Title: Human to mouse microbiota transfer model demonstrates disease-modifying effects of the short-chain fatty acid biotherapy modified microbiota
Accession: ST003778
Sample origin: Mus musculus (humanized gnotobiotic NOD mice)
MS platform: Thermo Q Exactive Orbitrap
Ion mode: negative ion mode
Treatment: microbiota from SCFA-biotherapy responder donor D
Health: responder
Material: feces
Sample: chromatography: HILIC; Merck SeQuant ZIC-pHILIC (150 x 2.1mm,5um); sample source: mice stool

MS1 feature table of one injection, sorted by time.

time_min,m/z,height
7.67,322.093,2.6e6
7.67,421.160,2.6e6
7.67,278.103,2.6e6
7.67,299.076,2.5e6
7.67,339.156,2.5e6
7.67,287.150,2.5e6
7.67,141.019,2.5e6
7.67,355.162,2.5e6
7.67,324.157,2.5e6
7.67,155.035,2.5e6
7.67,450.224,2.4e6
7.67,135.045,2.4e6
7.67,313.092,2.4e6
7.67,280.083,2.4e6
7.67,351.217,2.4e6
7.67,192.067,2.4e6
7.67,367.212,2.4e6
7.67,182.046,2.4e6
7.67,139.040,2.4e6
7.67,201.077,2.3e6
7.67,115.040,2.3e6
7.67,529.246,2.3e6
7.67,167.035,2.3e6
7.67,170.082,2.2e6
7.67,204.091,2.2e6
7.67,150.097,2.1e6
7.67,172.098,2.1e6
7.67,265.071,2.1e6
7.67,466.292,2.0e6
7.67,259.119,2.0e6
7.67,283.082,2.0e6
7.67,157.051,2.0e6
7.67,421.260,2.0e6
7.67,320.114,1.9e6
7.67,214.108,1.8e6
7.67,128.035,1.8e6
7.67,138.020,1.7e6
7.67,226.108,1.7e6
7.67,376.152,1.7e6
7.67,376.104,1.5e6
7.67,245.103,1.5e6
7.67,230.104,1.3e6
7.68,208.062,3.1e6
7.68,228.051,3.1e6
7.68,311.077,3.1e6
7.68,261.088,3.1e6
7.68,224.609,3.0e6
7.68,308.077,2.9e6
7.68,209.046,2.9e6
7.68,175.061,2.8e6
7.68,290.104,2.7e6
7.68,320.078,2.7e6
7.68,224.056,2.6e6
7.68,375.178,2.6e6
7.68,547.276,2.5e6
7.68,281.066,2.4e6
7.68,342.265,2.4e6
7.68,258.657,2.4e6
7.68,266.127,2.4e6
7.68,1059.497,2.3e6
7.68,292.083,2.3e6
7.68,337.092,2.3e6
7.68,245.114,2.2e6
7.68,367.103,2.1e6
7.68,352.104,2.0e6
7.68,247.082,2.0e6
7.68,279.123,2.0e6
7.68,236.093,2.0e6
7.68,298.141,1.9e6
7.68,316.083,1.9e6
7.68,197.093,1.9e6
7.68,242.067,1.8e6
7.68,301.166,1.8e6
7.68,203.083,1.8e6
7.68,151.051,1.8e6
7.68,126.056,1.7e6
7.68,371.097,1.7e6
7.68,87.009,1.6e6
7.68,541.146,1.5e6
7.68,354.118,1.5e6
7.68,123.032,1.2e6
7.70,241.036,3.0e6
7.70,262.072,2.2e6
7.70,217.108,2.2e6
7.70,261.113,2.0e6
7.70,159.030,1.8e6
7.70,176.037,1.7e6
7.70,350.088,1.4e6
7.71,169.051,3.1e6
7.71,210.088,2.2e6
7.71,167.046,1.9e6
7.71,545.129,1.7e6
7.71,200.057,1.5e6
7.71,221.012,1.4e6
7.71,282.110,1.1e6
7.71,233.013,1.1e6
7.73,246.077,2.6e6
7.73,168.067,2.4e6
7.73,274.075,1.4e6
7.73,275.077,1.2e6
